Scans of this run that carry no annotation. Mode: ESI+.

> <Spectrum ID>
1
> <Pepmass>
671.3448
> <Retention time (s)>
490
#mass;Relative
101.0546;41
105.0300;47
145.0536;41
145.0991;69
163.0785;39
177.0883;90
180.9970;45
184.1103;45
214.1881;41
241.1493;43
256.2046;43
261.1095;49
267.1647;59
281.2442;78
283.2583;47
284.1491;47
311.2802;49
313.1597;41
325.3078;45
339.2892;45
343.1503;100
389.0491;43
418.2352;61
522.2224;45
562.2713;45
566.4560;43
635.5130;41
636.5035;41
END

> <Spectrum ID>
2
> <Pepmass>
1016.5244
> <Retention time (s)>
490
#mass;Relative
129.0487;12
137.0987;12
177.0901;100
183.1003;14
184.1022;15
201.1094;36
255.1565;21
338.1165;12
365.1323;13
377.1960;34
378.1989;13
399.1728;17
423.2010;31
469.4180;12
505.1832;12
545.2371;16
573.2974;28
574.2714;13
745.3423;12
777.4069;83
778.4125;58
779.4117;16
799.3878;72
800.3930;16
817.3932;28
999.5416;55
1000.5443;48
1001.5640;19
END

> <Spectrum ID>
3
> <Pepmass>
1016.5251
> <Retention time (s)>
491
#mass;Relative
101.0566;42
105.0328;31
111.0402;25
177.0878;82
183.0971;39
201.1110;38
255.1570;37
273.1688;29
351.1427;24
377.1937;33
378.1955;17
401.2106;25
423.1992;22
477.2452;18
499.2888;19
529.3512;22
573.3117;34
605.3386;22
695.3582;21
777.4039;90
778.4087;61
779.4089;29
799.3875;100
800.4062;34
806.4654;22
817.3953;41
999.5405;76
1000.5396;32
END

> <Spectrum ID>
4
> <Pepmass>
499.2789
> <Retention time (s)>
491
#mass;Relative
105.0314;37
107.0817;34
149.0580;35
175.0130;35
177.0878;87
178.0959;44
209.1178;31
210.1166;31
217.0373;31
239.1237;40
241.1016;31
267.0704;44
277.2375;32
285.2762;31
313.2733;32
323.2491;39
347.2825;35
381.2689;47
445.3580;32
461.3888;35
465.3572;100
466.3529;26
479.2382;39
496.3210;32
497.2268;35
497.3533;77
END

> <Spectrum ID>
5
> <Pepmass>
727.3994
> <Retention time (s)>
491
#mass;Relative
217.1018;4
223.1397;6
233.0691;7
337.1017;6
363.3085;5
365.1342;100
366.1346;18
367.1440;8
578.4142;4
725.4401;11
END

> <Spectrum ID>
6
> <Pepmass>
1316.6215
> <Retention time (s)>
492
#mass;Relative
105.0319;19
111.0420;7
177.0892;100
178.0935;7
183.0994;7
201.1105;12
255.1569;12
377.1941;70
378.1958;18
383.2033;8
401.2160;10
455.2612;4
511.2507;4
577.2999;9
745.3347;4
END

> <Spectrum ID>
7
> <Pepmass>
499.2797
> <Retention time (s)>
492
#mass;Relative
105.0301;41
106.0718;41
111.0807;47
112.0845;37
141.1204;49
167.9989;49
173.0170;41
177.0888;100
213.1997;37
222.2257;39
229.1428;43
237.1048;37
291.9397;37
313.2719;39
337.0951;51
377.1854;73
385.2697;37
397.3353;37
405.3524;31
451.3606;43
485.3503;76
496.3622;41
END

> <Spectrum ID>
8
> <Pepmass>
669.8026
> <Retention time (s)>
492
#mass;Relative
123.0441;7
177.0885;100
178.0904;14
201.1113;13
255.1574;8
255.1901;8
273.1671;7
300.1403;8
327.2550;12
365.1375;8
367.1315;7
377.1930;29
393.3308;7
400.1988;10
401.2212;8
473.2603;7
497.7652;9
500.2480;9
500.7467;14
508.3981;9
550.3692;7
597.8157;8
601.3196;8
666.3610;7
666.4182;14
667.3508;23
667.4224;18
667.8539;24
END

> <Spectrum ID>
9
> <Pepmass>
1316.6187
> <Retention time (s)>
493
#mass;Relative
105.0317;26
111.0441;13
165.0951;5
177.0894;100
178.0931;19
183.1005;12
184.1048;6
201.1082;19
221.0757;6
255.1569;21
256.1609;5
377.1937;78
378.1951;33
379.1975;6
383.2065;20
401.2132;8
402.2253;6
455.2591;10
577.2988;14
578.3027;13
599.2827;5
617.3314;7
745.3387;10
799.3788;7
945.4463;13
999.4886;10
1145.5568;6
1199.6021;5
END

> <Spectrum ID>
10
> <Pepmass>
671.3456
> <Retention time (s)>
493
#mass;Relative
97.0655;24
105.0296;47
115.0529;29
121.1037;26
143.1037;26
163.0776;29
177.0889;100
179.0975;25
201.1103;38
281.2462;32
316.1394;25
322.0989;25
327.2365;25
338.2497;25
365.1317;33
429.3302;28
474.3194;26
493.1430;28
500.2654;53
501.2646;30
528.2181;29
528.3552;40
535.4348;33
601.2956;26
633.4520;26
634.5132;25
653.4511;32
655.5128;28
END

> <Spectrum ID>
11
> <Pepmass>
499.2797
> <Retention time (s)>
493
#mass;Relative
110.0355;56
121.0971;47
141.1089;73
170.2017;49
177.0837;100
178.0912;64
217.1866;42
241.1043;36
247.1338;47
261.1237;69
262.1126;44
265.2538;47
308.2846;53
337.1171;47
363.2260;51
429.2684;44
457.3574;49
465.3504;44
467.3651;51
497.3523;67
END

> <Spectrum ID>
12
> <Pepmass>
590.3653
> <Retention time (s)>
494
#mass;Relative
109.1012;6
113.0783;6
123.0434;6
141.1131;7
149.1285;6
160.0126;6
182.1114;6
183.0490;6
190.0574;6
206.9986;6
211.1063;6
231.1398;6
239.1423;8
243.1713;6
267.1647;6
283.1701;12
299.2859;6
337.1101;6
344.3323;7
478.9207;6
493.4060;98
493.7927;6
494.4119;35
510.4332;100
511.4394;53
512.4371;14
515.3925;16
587.3843;8
END

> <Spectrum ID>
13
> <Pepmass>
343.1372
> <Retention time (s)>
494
#mass;Relative
105.0314;30
106.0349;6
109.1012;6
113.0586;11
142.9897;6
149.0605;6
163.0733;100
164.0796;12
165.0732;6
170.0022;6
197.1472;6
280.8576;6
327.0786;6
328.0784;5
328.2837;6
340.3814;6
341.2605;9
341.3909;5
END

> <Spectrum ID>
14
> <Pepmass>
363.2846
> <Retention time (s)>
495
#mass;Relative
105.0329;13
111.1164;13
141.1638;22
151.0917;14
163.0727;88
164.0768;100
165.0856;15
182.9064;11
219.1072;16
243.0941;49
321.1111;11
322.2597;14
341.1263;14
342.1847;11
347.3088;10
END

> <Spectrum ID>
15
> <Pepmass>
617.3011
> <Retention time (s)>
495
#mass;Relative
107.0077;37
133.0849;36
141.1106;40
141.9266;39
142.9355;54
177.1087;100
227.1910;34
239.0853;55
243.1588;37
254.1370;69
265.1054;67
281.2457;54
317.2364;61
321.1151;63
334.1815;37
355.8113;39
405.2812;60
449.3239;42
456.8391;40
493.3464;54
497.3874;100
537.3732;52
537.4339;98
538.4417;42
584.9230;57
607.9315;52
609.9236;57
615.4481;58
END

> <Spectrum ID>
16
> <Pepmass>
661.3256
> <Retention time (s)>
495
#mass;Relative
91.0561;13
106.0309;10
142.9390;19
173.1565;12
177.0494;22
193.0438;19
195.0590;10
239.0859;10
265.0962;11
293.2425;11
299.2411;15
301.1365;21
302.1439;11
349.3046;11
365.1361;19
366.1397;14
437.2139;11
469.3455;21
493.3371;15
526.4470;10
537.3785;10
538.4388;10
541.4057;100
542.4033;30
543.4211;12
557.4177;24
579.2991;10
659.4476;12
END

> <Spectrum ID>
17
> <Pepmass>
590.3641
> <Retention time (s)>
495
#mass;Relative
118.0881;6
133.0871;7
153.0482;6
183.1350;6
221.1395;17
231.0550;8
239.1422;6
251.1980;8
283.1712;11
283.2589;7
292.8715;8
303.1469;8
337.1117;6
343.3147;7
353.2806;7
363.3038;6
411.2910;6
422.3558;7
493.4069;64
494.4110;17
495.4074;7
510.4344;100
511.4424;17
512.4358;13
515.3956;12
562.9125;7
585.0075;7
587.4104;11
END

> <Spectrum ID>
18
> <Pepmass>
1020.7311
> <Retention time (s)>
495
#mass;Relative
103.0449;31
115.1113;36
117.0899;100
134.0638;31
147.0429;33
149.1284;36
153.0925;31
167.0701;36
173.1490;52
231.1958;36
233.1844;31
235.0827;36
257.1123;33
280.2348;36
291.2067;36
301.1460;36
313.0963;33
341.3063;33
424.2128;33
494.4023;34
515.2941;41
605.4470;33
799.4082;50
857.4919;38
942.6194;33
1003.7581;73
1004.7520;48
1018.1981;36
END

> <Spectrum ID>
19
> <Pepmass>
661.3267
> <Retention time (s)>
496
#mass;Relative
120.0843;12
131.0084;13
141.1590;14
142.9379;15
147.1179;12
151.0305;16
191.1033;13
193.0443;12
195.0583;19
199.0923;16
221.0748;12
223.1402;14
224.1539;13
265.1026;12
273.0694;12
283.1106;12
297.2314;12
337.0995;25
355.0696;12
365.1337;58
366.1348;22
385.2794;19
427.2902;13
493.3506;16
541.4001;100
542.4097;35
605.0663;13
658.5143;20
END

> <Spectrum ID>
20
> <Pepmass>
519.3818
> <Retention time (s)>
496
#mass;Relative
115.1089;27
117.0892;12
157.1212;8
173.1503;22
175.1306;15
177.0885;16
231.1909;10
233.1724;24
234.1756;11
243.1785;8
251.1836;9
272.1965;14
289.2381;10
301.2176;8
327.7592;8
330.2285;12
441.3341;11
463.3574;13
487.3317;10
500.3632;8
503.2795;8
510.8884;100
511.3915;48
511.8900;31
513.3633;51
513.8658;33
516.3939;12
517.4048;10
END

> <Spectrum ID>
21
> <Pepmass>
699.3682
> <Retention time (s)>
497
#mass;Relative
337.1031;100
338.1070;14
603.4403;16
END

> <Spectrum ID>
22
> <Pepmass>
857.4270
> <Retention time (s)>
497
#mass;Relative
97.0638;22
105.0337;38
177.0878;100
178.0938;15
233.0785;16
313.2346;43
314.2354;30
345.1273;31
365.1359;47
399.1755;26
423.1983;22
477.4256;15
481.2776;20
499.2983;20
513.3571;39
535.3159;15
545.2401;49
546.2488;17
547.2294;17
569.2558;17
577.2776;16
599.2794;27
623.2970;24
735.4177;34
745.3419;63
746.3394;28
853.5007;21
854.5071;33
END

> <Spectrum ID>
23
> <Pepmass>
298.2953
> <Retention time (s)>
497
#mass;Relative
121.0973;26
229.2150;49
230.2220;27
233.8931;27
235.2416;27
238.1658;24
241.1640;23
247.2177;33
248.0885;33
249.9489;24
257.2456;100
275.2602;20
END

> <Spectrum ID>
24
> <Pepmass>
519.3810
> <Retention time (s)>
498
#mass;Relative
115.1094;12
117.0899;14
173.1506;29
175.1330;9
214.1545;7
231.1919;16
232.2002;4
233.1731;13
242.1836;4
269.7150;9
270.2189;6
270.7156;4
272.1925;7
298.7389;14
299.2415;8
301.2177;10
405.3309;6
481.3782;6
510.8913;100
511.3915;30
511.8166;4
511.8946;29
512.3979;6
513.3679;18
513.8662;12
514.3760;7
517.2515;4
END

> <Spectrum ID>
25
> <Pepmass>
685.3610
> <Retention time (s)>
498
#mass;Relative
105.0320;20
123.0435;11
129.0542;12
149.0655;16
169.0859;13
177.0898;33
187.1090;12
191.1116;12
201.1151;17
217.1900;12
313.2762;15
321.1077;12
325.1914;14
326.1945;12
337.1014;16
341.2704;23
342.2666;12
349.8553;13
362.2839;13
377.1848;14
378.1817;12
385.2835;18
545.2350;14
559.4137;25
560.4110;15
603.4429;100
604.4427;30
673.6420;13
END

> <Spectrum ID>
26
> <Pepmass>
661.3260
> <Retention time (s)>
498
#mass;Relative
157.1261;11
177.0886;31
201.1087;12
203.1524;14
239.0823;45
243.1212;12
243.1773;13
266.1086;19
269.2031;13
294.1936;12
298.2986;15
341.2683;33
361.2596;17
365.1343;31
377.1919;29
397.0351;12
405.2930;11
413.3061;13
437.3684;11
497.3915;14
541.4068;100
542.4153;43
557.4017;23
581.4141;24
581.4659;21
582.4646;12
605.4772;16
625.4574;11
END

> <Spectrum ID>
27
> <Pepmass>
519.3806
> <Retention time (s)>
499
#mass;Relative
115.0743;5
115.1105;10
117.0887;6
173.1513;36
177.0870;7
231.1917;12
233.1710;7
243.1722;7
269.7170;7
272.1891;7
298.7331;9
319.2450;6
327.7697;5
347.2786;10
357.2754;6
405.3182;5
415.3249;6
429.2725;5
445.3076;5
463.3661;5
510.7774;5
510.8904;100
511.3922;45
511.8951;15
512.3981;10
513.3685;19
513.8681;11
514.3641;5
END

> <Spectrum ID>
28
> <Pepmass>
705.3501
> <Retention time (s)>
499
#mass;Relative
106.0338;6
126.0631;5
142.9376;10
163.0748;9
190.1286;5
195.0590;7
212.9753;5
224.1833;5
239.0838;10
243.1205;7
251.2201;6
265.1005;10
283.1038;6
309.1225;12
337.1027;7
339.1024;9
343.1552;6
365.1340;100
366.1359;17
435.3577;5
585.4301;73
586.4341;24
587.4323;12
601.4198;7
603.4455;8
604.4466;10
605.4505;6
607.4593;5
END

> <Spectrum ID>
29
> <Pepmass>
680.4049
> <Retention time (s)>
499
#mass;Relative
105.0315;33
106.0363;6
111.0412;7
123.0438;14
129.0534;7
177.0882;82
178.0938;15
183.0947;5
255.1544;6
269.7119;5
299.2858;5
337.1020;54
338.1027;7
341.2643;100
342.2713;24
365.1332;89
366.1348;22
367.1371;10
377.1939;56
378.1979;14
541.3696;22
581.4572;12
598.4850;26
599.4911;10
603.4438;29
604.4466;6
663.4055;9
665.4160;6
END

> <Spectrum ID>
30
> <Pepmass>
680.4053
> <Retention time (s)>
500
#mass;Relative
105.0325;33
106.0353;5
111.0439;8
129.0544;4
177.0890;100
178.0921;18
201.1110;8
337.1030;30
338.1051;9
341.2669;66
342.2712;17
365.1324;44
366.1379;8
377.1935;55
378.1972;15
505.2403;9
541.3710;17
542.3793;6
598.4875;25
599.4854;9
603.4407;11
604.4517;5
663.4059;17
664.4113;4
END

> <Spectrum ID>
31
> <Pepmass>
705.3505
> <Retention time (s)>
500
#mass;Relative
142.9399;10
163.0741;17
164.0787;8
177.0918;4
191.1334;4
215.1232;4
237.0676;8
239.0812;6
278.8654;4
283.1102;4
287.1521;6
309.1277;5
365.1346;100
366.1357;25
411.2268;5
470.3447;4
541.3975;7
585.4312;61
586.4303;15
587.4358;6
603.4421;6
604.4515;5
605.4442;7
625.4240;7
701.3600;8
702.3622;10
703.3745;6
703.4496;6
END

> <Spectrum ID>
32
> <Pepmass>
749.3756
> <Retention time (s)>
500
#mass;Relative
107.0077;10
119.0082;10
173.1534;25
174.1594;15
175.1302;18
201.1142;10
212.1852;10
214.1533;10
231.1925;20
243.1125;10
265.1027;16
269.7199;11
270.2209;14
290.2298;10
298.7333;19
302.2167;10
309.1219;10
327.7581;12
365.1344;19
365.2883;12
552.6907;10
585.4406;13
629.4574;100
630.4627;65
647.4646;12
648.4693;22
685.3842;14
747.5510;19
END

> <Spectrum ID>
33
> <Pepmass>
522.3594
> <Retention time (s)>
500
#mass;Relative
115.1103;36
173.1509;39
214.1494;17
217.1546;11
233.1698;28
243.1711;22
244.1738;11
289.2338;12
301.2185;17
328.2514;19
330.2383;28
337.1029;12
359.2638;11
385.8130;13
388.7767;12
389.2526;15
442.3379;13
510.6159;12
510.8896;77
511.3925;100
511.8947;37
513.3670;89
513.8704;52
514.3725;20
519.4047;47
519.9045;26
520.3972;26
END

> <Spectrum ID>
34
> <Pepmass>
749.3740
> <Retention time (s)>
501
#mass;Relative
115.1128;11
173.1536;34
175.1278;23
231.2005;14
232.1901;8
265.1077;9
269.7176;16
289.2329;15
298.7358;18
337.0961;12
347.2720;10
365.1331;11
385.2769;8
422.3277;8
457.3539;8
463.3625;9
585.4242;10
629.4572;100
630.4532;56
631.4730;18
647.4771;16
648.4759;26
649.4722;22
650.4734;16
661.3449;11
685.3821;9
743.0490;9
747.5715;11
END

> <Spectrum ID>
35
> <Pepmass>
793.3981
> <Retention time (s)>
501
#mass;Relative
105.0405;16
142.9362;12
184.0943;15
212.9477;12
242.1309;14
267.1649;14
287.1378;24
292.9195;17
310.2746;15
337.1028;57
338.1040;17
344.8456;14
365.1371;30
401.2135;21
405.2937;14
435.3636;18
519.3418;13
547.4219;14
585.4747;15
629.4761;23
673.4812;100
674.4888;45
691.4965;27
692.4980;59
693.4977;36
713.5308;14
789.6282;17
791.5894;14
END

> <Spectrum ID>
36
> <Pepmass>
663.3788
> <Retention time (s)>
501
#mass;Relative
102.0625;8
105.0325;42
111.0456;8
129.0528;14
177.0901;100
178.0941;17
183.1175;7
201.1028;7
257.2337;7
286.1839;8
301.0428;7
324.8851;9
341.2668;80
342.2710;16
353.0718;8
365.1381;11
366.1364;9
377.1939;74
378.1935;21
387.2359;9
456.4360;7
506.2404;10
541.3754;16
542.3763;13
581.4808;7
599.4244;10
661.3661;32
661.4881;13
END

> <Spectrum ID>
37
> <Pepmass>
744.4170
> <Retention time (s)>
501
#mass;Relative
115.1099;4
173.1483;4
231.1950;7
249.2076;5
272.6949;4
289.2325;6
309.2738;5
337.1019;4
365.1334;11
366.1387;7
600.4240;4
629.4608;11
642.5081;7
643.5286;6
647.4686;100
648.4695;36
649.4642;11
686.3867;9
741.4626;4
742.5944;5
END

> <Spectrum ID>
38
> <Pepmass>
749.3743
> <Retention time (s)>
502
#mass;Relative
115.1086;21
173.1508;45
175.1304;17
212.1826;17
231.1919;13
233.1709;18
239.0852;15
243.1175;15
243.1757;15
269.7199;19
270.2146;14
278.7230;15
289.2370;14
298.7376;31
299.2381;13
327.7601;18
328.2555;15
337.0984;25
585.4414;15
629.4585;100
630.4661;50
631.4655;29
648.4677;27
669.4332;14
670.5067;12
743.5528;14
744.5741;14
747.5525;20
END

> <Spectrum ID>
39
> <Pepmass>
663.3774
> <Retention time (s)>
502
#mass;Relative
98.0693;8
105.0331;13
111.0411;18
117.0880;8
129.0548;7
131.9729;7
145.0634;7
177.0900;100
178.0932;15
179.0931;7
253.1971;7
276.1278;11
341.2666;75
342.2704;20
343.2701;11
354.2200;8
365.1296;19
377.1942;60
378.1902;11
391.2069;12
439.3542;8
487.3263;9
505.2351;10
541.3638;21
581.4523;11
621.4418;8
661.3474;10
661.4950;8
END

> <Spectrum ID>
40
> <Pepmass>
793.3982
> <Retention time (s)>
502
#mass;Relative
107.0099;17
142.9353;28
177.0868;30
211.0894;13
216.9207;28
257.0650;15
266.1003;13
309.1203;17
337.0978;22
353.0759;15
355.2160;17
401.2155;24
441.2482;13
449.3200;19
464.3625;15
469.3413;13
558.3854;15
599.4192;18
600.4274;20
601.4532;15
630.4586;15
673.4821;100
674.4905;58
675.4837;28
691.4859;15
692.4950;33
693.5063;42
694.4867;21
END

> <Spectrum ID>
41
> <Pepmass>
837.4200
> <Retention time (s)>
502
#mass;Relative
115.0852;20
115.1096;18
141.1157;18
142.0738;21
163.0704;24
173.1557;20
175.1344;25
195.0622;19
243.1346;21
261.1075;38
265.1380;21
299.2417;25
366.1353;20
385.7979;23
447.2069;22
477.3174;19
522.4097;21
539.4138;22
583.2213;21
689.4990;20
717.5083;57
718.5137;47
736.5352;100
737.5364;19
749.3969;33
757.5757;30
778.5782;32
835.5652;25
END

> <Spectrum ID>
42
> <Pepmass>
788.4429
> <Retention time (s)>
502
#mass;Relative
99.0819;5
145.1209;5
151.0236;5
163.0831;5
163.1161;5
177.0868;7
185.1102;6
207.1620;6
228.1304;5
239.0874;5
310.2819;6
343.1570;6
365.1412;9
376.7798;6
449.1767;5
468.2436;5
481.3829;5
483.3698;5
549.2894;5
559.2874;5
565.1990;6
673.4799;15
687.5360;11
691.4931;100
692.4942;37
693.4969;20
713.5421;7
785.0657;6
END

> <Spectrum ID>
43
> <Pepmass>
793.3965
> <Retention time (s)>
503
#mass;Relative
115.1108;12
127.0744;13
146.0709;17
153.0510;22
243.1178;19
257.1288;12
265.0991;13
283.1188;14
283.2622;12
334.1640;14
337.0998;29
355.2872;14
365.1352;38
366.1354;15
381.3434;14
412.3288;13
413.2579;14
435.3586;16
451.3225;13
477.3131;39
478.3232;15
479.3378;18
513.3518;16
659.4348;13
673.4933;100
674.4825;18
692.4910;41
693.4911;29
END

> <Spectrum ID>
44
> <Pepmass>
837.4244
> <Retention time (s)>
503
#mass;Relative
105.0304;25
157.1188;25
165.1219;26
171.0670;25
173.1509;26
204.1484;30
258.8596;26
278.2586;28
308.8617;26
337.1046;63
353.1469;29
365.1262;79
393.1310;26
399.1616;28
414.2729;30
477.3126;41
494.3239;29
507.3289;28
614.3204;30
625.1943;35
717.4324;29
717.5096;100
718.5226;48
735.5328;51
736.5231;65
737.5345;52
798.3235;26
835.2833;30
END

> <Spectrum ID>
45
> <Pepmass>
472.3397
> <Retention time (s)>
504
#mass;Relative
97.0652;5
107.0490;6
113.1312;8
116.0511;5
117.0793;5
125.0574;29
135.0440;12
145.1040;5
153.0531;28
154.0566;14
155.0570;5
171.0228;5
171.0635;100
172.0657;21
172.1111;9
173.0757;6
177.1105;6
189.0750;8
199.1680;6
205.1066;5
277.1385;5
283.1884;26
284.1950;7
304.7244;6
307.6676;5
337.1031;6
354.3357;6
395.3164;10
END

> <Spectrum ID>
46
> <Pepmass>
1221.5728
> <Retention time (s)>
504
#mass;Relative
105.0310;19
107.0860;19
130.0589;22
132.9796;20
169.0601;23
177.0948;43
178.0934;29
184.1024;20
185.1235;22
231.1188;25
260.1533;36
288.1110;20
315.2180;24
318.9424;21
377.1920;43
379.1295;20
507.2344;22
601.4234;21
678.4131;20
847.4622;23
978.5181;33
999.4903;100
1000.4999;46
1001.5091;30
1002.4933;27
1017.4842;26
1081.4775;23
1217.6716;20
END

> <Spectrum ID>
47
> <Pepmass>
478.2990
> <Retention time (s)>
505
#mass;Relative
109.0660;67
132.9934;50
135.0429;65
141.0943;65
143.1094;50
149.1335;62
153.0558;55
162.9052;50
171.0616;48
177.0897;55
190.1233;52
201.0268;48
202.1052;48
205.1892;55
239.1412;48
241.1605;100
253.1210;70
277.2213;50
283.2586;67
337.1046;93
365.2567;50
370.3163;82
391.2998;50
409.3223;50
432.3517;50
441.3147;52
457.3540;50
475.4146;65
END

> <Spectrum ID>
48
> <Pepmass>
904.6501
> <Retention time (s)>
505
#mass;Relative
135.0418;29
173.1509;30
177.0881;32
208.1303;27
223.1379;34
253.2838;30
254.1370;30
257.2211;27
265.0537;30
265.1670;30
281.0913;29
283.1918;59
322.1068;30
331.1795;27
337.0868;29
345.2076;29
365.1314;27
395.2189;29
417.2889;30
419.3546;30
465.3825;27
527.3561;30
560.3892;100
561.3962;78
569.1714;29
685.3806;37
819.1293;29
833.4280;29
END

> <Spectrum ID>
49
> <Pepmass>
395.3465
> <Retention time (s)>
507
#mass;Relative
91.0523;6
105.0695;20
111.1152;7
117.0672;7
119.0843;7
129.0656;7
130.0761;5
131.0850;7
141.1631;5
145.1018;8
147.1122;10
149.0227;8
149.1288;6
150.0262;6
157.0997;6
159.1141;16
169.0370;5
173.1279;8
195.1242;6
201.1559;5
213.1630;10
227.1750;8
233.2221;7
255.2040;6
275.2688;6
289.2867;8
330.3228;6
393.2952;100
END

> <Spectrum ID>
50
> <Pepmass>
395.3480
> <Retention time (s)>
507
#mass;Relative
105.0689;10
119.0831;9
125.1322;8
131.0848;6
133.1007;17
135.1160;5
137.1342;4
145.0992;21
149.0211;10
151.1470;4
157.0998;6
159.1156;19
160.1188;5
161.1298;5
168.0363;5
173.1291;5
187.1460;5
195.1202;5
199.1465;4
201.1615;12
213.1624;8
227.1804;4
261.2559;5
275.2703;7
289.2846;4
393.2951;100
END

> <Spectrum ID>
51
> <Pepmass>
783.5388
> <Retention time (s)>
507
#mass;Relative
393.2950;100
394.2996;23
395.3026;5
413.2631;36
414.2687;13
END

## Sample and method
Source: Homo sapiens
MS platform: maXis
Preparation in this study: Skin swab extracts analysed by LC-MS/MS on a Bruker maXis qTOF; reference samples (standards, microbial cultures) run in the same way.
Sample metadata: material: skin swab
Project: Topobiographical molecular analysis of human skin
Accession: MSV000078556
